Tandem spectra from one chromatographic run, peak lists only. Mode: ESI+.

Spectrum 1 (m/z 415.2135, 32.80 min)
119.0830	787
119.0869	999
138.9081	483
292.0904	491
322.9941	432
367.1264	449
367.8849	449
371.2680	466
371.7694	415
378.9937	466
379.0750	457
380.2800	847
380.3769	440
389.2901	432
393.7834	440
394.7784	466
396.7524	423
401.7945	415

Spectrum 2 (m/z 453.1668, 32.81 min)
119.0912	470
129.0767	461
229.9538	444
310.1099	495
311.1781	470
311.2717	615
313.2835	999
323.7093	563
336.8774	512
367.3283	461
383.9142	452
386.2541	521
394.7863	487
424.9046	512
428.7416	478
432.7695	461
450.7227	785
453.1640	760

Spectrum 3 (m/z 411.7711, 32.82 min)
119.0848	999
149.0226	555
258.1578	563
312.1934	461
337.2100	717
338.2038	452
339.2259	452
359.1539	444
371.2654	828
371.3485	478
371.7548	521
373.2707	461
380.2715	444
390.7706	478
392.7463	452
393.2312	435
409.2946	495
409.3389	470

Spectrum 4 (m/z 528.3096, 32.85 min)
104.1011	582
111.1134	433
119.0911	425
148.0674	440
294.9991	393
314.2479	393
341.3041	480
342.2924	425
353.2199	370
379.1205	425
385.2567	401
387.2876	999
394.7617	378
395.2517	472
417.2449	378
446.3085	433
526.2751	519
528.3026	409

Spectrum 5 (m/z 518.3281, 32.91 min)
97.0999	279
104.1074	387
133.1108	258
146.9823	328
184.0703	720
185.0791	279
248.0602	274
262.2344	312
289.2155	306
313.2798	301
318.3614	263
454.8354	263
459.2463	999
460.2577	274
483.7186	285
498.2850	274
498.4793	274
507.5029	279

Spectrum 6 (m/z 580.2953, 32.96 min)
142.0210	220
147.0988	224
177.1158	220
180.9545	229
239.2299	216
240.0949	216
267.8376	308
371.2560	255
394.7580	211
407.7587	224
415.2289	242
468.2010	326
492.3365	238
497.1886	308
551.7011	220
552.3412	295
578.3649	233
580.2975	999

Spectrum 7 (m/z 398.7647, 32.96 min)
137.1394	319
163.0179	798
193.0070	333
246.1033	472
280.2799	326
295.1931	381
296.1993	326
303.2045	333
311.1964	375
316.1686	361
319.1975	361
321.2047	354
329.8806	368
337.2048	902
339.2175	999
340.2291	340
371.2828	340
395.7680	423

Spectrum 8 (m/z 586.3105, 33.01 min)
104.1053	242
146.9813	283
162.0211	242
241.0943	270
299.1341	330
300.1343	400
300.1567	260
313.2707	920
433.2863	279
446.7839	274
459.2479	414
461.2987	404
496.3310	302
518.3209	999
519.3239	520
542.7425	265
565.5703	265
565.7595	251

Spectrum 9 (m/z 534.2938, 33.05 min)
104.1058	679
186.0785	564
240.0211	679
258.1288	564
264.2710	999
343.1064	564
393.2347	807
424.1462	628
437.9969	705
442.2729	679
459.9127	640
464.2726	653
482.7197	884
483.2373	628
483.7401	628
496.3406	884
497.3884	564
520.5143	807

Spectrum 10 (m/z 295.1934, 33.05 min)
98.9801	318
103.8478	364
124.9976	403
136.9351	380
149.0200	325
171.0035	465
181.0300	418
194.9707	364
198.9361	325
199.9414	349
216.9799	496
240.0119	341
240.0968	999
241.0728	349
250.9308	349
255.1344	426
268.1502	372
275.2000	356

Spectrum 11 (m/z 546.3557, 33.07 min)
103.0793	200
184.0713	999
184.1064	221
185.0809	200
186.0801	233
226.1790	200
293.1889	225
313.2833	279
346.0484	270
417.2781	270
496.3530	204
515.8094	200
518.3283	420
519.3137	246
526.3085	237
526.8049	196
527.3735	225
546.3566	520

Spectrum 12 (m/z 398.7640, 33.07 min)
183.9823	588
184.0714	623
293.1806	764
311.1817	670
315.2221	952
318.2052	576
320.1903	588
329.1916	599
337.1987	776
339.2056	835
356.8581	611
362.8789	893
367.1885	940
377.6978	611
388.2653	670
392.3325	599
396.1978	776
398.7649	999

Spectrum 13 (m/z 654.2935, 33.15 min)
116.0832	410
133.0902	435
146.9857	521
153.1088	512
184.0702	999
185.0790	504
205.1399	452
312.3900	401
313.2777	470
431.6738	470
459.1201	580
494.0947	435
496.3382	410
516.3244	452
518.3167	939
586.3334	538
604.2498	418
604.3866	418

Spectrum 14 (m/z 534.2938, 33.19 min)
124.9911	356
184.0726	379
244.1237	333
264.2627	999
324.3284	447
334.8767	386
344.9028	333
403.2187	401
431.9301	477
434.0859	356
440.6898	439
456.0195	545
483.1372	340
495.7449	379
511.5058	416
518.3146	416
520.5081	802
534.2932	734

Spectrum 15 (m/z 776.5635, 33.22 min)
145.0825	454
146.9818	999
184.0655	743
184.0752	380
184.0802	537
184.1064	388
302.1981	429
314.2978	371
349.2108	388
389.8983	487
511.3122	446
530.7285	520
561.1248	388
633.5278	677
689.3609	446
721.4852	438
772.5320	487
772.5928	388

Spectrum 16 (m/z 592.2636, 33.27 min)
133.0969	421
172.1103	447
184.0738	841
195.0094	491
208.0205	491
217.1379	517
227.0768	535
283.0229	438
309.1262	412
350.1920	421
380.2521	421
426.3052	473
428.7778	508
440.8309	456
486.2796	552
505.2331	999
558.9030	570
592.2612	508

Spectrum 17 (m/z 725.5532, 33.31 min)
131.8793	168
146.9810	157
147.1012	185
155.8693	185
184.0722	999
281.1862	192
304.8792	210
308.0958	164
317.8574	178
345.7152	203
356.2200	206
362.6778	189
369.0333	224
395.2797	164
455.7853	189
661.2768	192
687.3464	227
704.8583	189

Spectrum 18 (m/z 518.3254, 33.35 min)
102.9239	382
129.0653	382
184.0738	805
191.1305	333
213.9911	369
260.1391	315
282.2746	327
313.2735	817
343.1508	339
394.7467	303
419.7027	333
455.3699	369
459.2435	999
479.3144	321
479.8080	460
485.0315	363
504.7195	321
507.4858	303

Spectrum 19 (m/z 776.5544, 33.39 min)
109.0731	551
117.0729	655
184.0677	930
205.1370	655
219.2176	712
253.1532	678
282.1575	562
367.2289	551
383.2324	574
488.8311	551
497.3308	562
500.3241	574
514.3831	551
524.6987	632
537.2532	689
575.4971	999
597.4874	597
747.5023	964

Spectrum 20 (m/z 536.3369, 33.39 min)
184.0702	461
194.1192	228
264.2676	999
265.2665	339
282.2769	355
325.0197	236
346.8366	212
385.2436	208
402.8072	220
415.2779	232
459.6740	253
485.1933	261
490.8423	269
496.6747	290
520.5156	501
521.5051	440
526.7458	220
536.3394	249

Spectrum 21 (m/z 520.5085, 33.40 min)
57.0817	623
91.9672	688
123.1239	636
184.0694	999
282.3043	636
366.3985	662
416.8839	636
421.7415	869
425.9006	726
427.3217	623
430.0678	726
438.8003	675
461.2696	662
474.0146	701
478.8018	752
480.4654	623
498.4753	675
518.3214	766

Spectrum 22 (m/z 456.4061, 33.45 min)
93.0688	226
107.0802	264
161.0782	274
181.0298	307
270.0124	221
305.8345	255
329.2018	538
330.3718	250
347.7218	255
377.1602	240
386.9975	226
391.8160	269
403.8849	264
410.7594	230
419.2498	264
446.2330	250
453.2457	230
456.4022	999

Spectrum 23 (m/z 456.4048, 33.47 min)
135.0009	343
201.0083	351
285.2461	390
313.2718	679
331.2189	343
362.2539	460
374.7007	351
385.2668	437
394.7616	453
395.2363	445
399.7597	406
407.7387	375
411.9696	398
412.2845	367
419.8896	437
422.2888	351
431.1984	453
456.4043	999

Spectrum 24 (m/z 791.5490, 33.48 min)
136.0008	742
145.1183	685
164.1567	742
184.0756	657
215.1530	714
337.0850	799
337.1128	671
478.2146	685
580.3344	628
588.7330	699
642.8858	671
649.5148	856
744.4767	699
757.4838	613
759.2855	613
780.5660	842
788.6196	742
789.5475	999

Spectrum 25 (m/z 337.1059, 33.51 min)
155.0190	647
172.9514	705
179.0343	549
184.0712	744
195.0817	744
210.9360	803
212.9392	940
235.8985	823
257.1010	744
275.8964	979
286.1058	921
306.0296	999
312.9278	999
316.8303	823
328.1387	529
332.9795	372
335.2184	490
335.2694	862

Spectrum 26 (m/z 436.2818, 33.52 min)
162.9541	578
184.0742	467
187.1408	385
192.9493	422
221.1032	495
264.2735	467
283.2511	367
295.1980	385
296.0869	422
304.1302	394
311.1812	999
321.8302	458
324.8766	412
329.1995	422
330.1955	367
385.2679	403
393.3180	394
395.2606	422

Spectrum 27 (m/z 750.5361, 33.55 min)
84.9957	604
87.9001	604
124.9979	679
162.1075	654
185.0792	666
199.1103	715
206.1325	728
242.1581	740
330.0692	604
351.9664	666
389.3061	826
469.7653	654
548.4751	641
549.4766	826
571.4658	839
602.1359	629
609.5290	728
750.5379	999

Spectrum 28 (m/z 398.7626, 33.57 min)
122.1135	226
140.9688	258
163.0131	393
258.2410	230
293.1880	511
303.0252	258
311.1877	999
312.3131	267
319.1978	344
321.2056	380
322.2126	244
331.2179	574
334.2150	230
337.2045	479
360.7348	244
387.7735	235
396.7725	230
398.7571	280

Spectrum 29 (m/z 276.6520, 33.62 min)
109.0980	467
117.9006	500
124.9265	521
125.0043	478
144.9173	445
149.0977	619
157.8018	684
180.9150	456
192.9546	467
195.9520	554
198.9606	858
210.9621	749
213.0017	586
213.9153	543
213.9570	554
240.0365	532
254.0557	554
268.1493	999

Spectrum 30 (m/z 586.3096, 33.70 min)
104.1059	174
164.9935	134
184.0767	134
199.1269	137
299.1328	127
458.4088	127
458.7665	132
459.2402	361
460.2579	190
461.2625	179
498.2937	150
499.1917	127
516.7355	129
518.3181	999
519.3177	216
538.3232	153
540.3125	177
580.7852	174

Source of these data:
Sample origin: Mus musculus
Acquired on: maXis
Run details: material: brain
Project: Autism MIA mouse model 20140808
